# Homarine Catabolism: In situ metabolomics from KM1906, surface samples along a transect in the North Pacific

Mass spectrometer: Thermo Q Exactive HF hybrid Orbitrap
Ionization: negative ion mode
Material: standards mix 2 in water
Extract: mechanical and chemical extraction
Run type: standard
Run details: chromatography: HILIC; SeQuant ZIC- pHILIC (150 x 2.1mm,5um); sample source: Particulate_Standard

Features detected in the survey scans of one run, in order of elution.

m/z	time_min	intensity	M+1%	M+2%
65.997	5.13	1.9e5	-	-
123.055	5.13	1.3e5	-	-
111.019	5.18	1.3e5	-	-
272.883	5.20	2.1e5	-	-
96.984	5.20	1.8e5	-	-
269.249	5.20	1.2e5	-	-
61.001	5.23	3.4e5	-	-
211.277	5.23	1.6e5	-	-
195.905	5.23	1.3e5	-	-
72.992	5.23	9.3e4	-	-
313.931	5.24	1.8e5	-	-
312.077	5.24	1.5e5	-	-
117.928	5.24	1.4e5	-	-
124.032	5.26	9.9e4	-	-
310.902	5.26	9.9e4	-	-
473.282	5.27	2.8e5	-	-
114.935	5.27	2.8e5	-	-
165.018	5.27	1.7e5	-	-
232.924	5.29	1.9e5	-	-
258.921	5.29	1.9e5	-	-
173.957	5.29	1.4e5	-	-
167.057	5.30	1.3e5	-	-
95.975	5.32	1.6e5	-	-
248.080	5.32	1.3e5	-	-
136.947	5.32	1.2e5	-	-
128.034	5.33	2.2e5	-	-
61.115	5.35	2.2e5	-	-
212.877	5.35	1.4e5	-	-
227.093	5.36	2.1e5	-	-
84.008	5.39	1.2e5	-	-
114.935	5.42	3.5e5	-	-
239.140	5.46	1.7e5	-	-
100.761	5.47	3.8e5	-	-
101.078	5.47	3.2e5	-	-
61.001	5.50	3.7e5	-	-
227.089	5.52	2.7e5	-	-
173.957	5.52	1.4e5	-	-
99.008	5.53	2.4e5	-	-
101.286	5.55	4.0e5	-	-
86.023	5.55	2.4e5	-	-
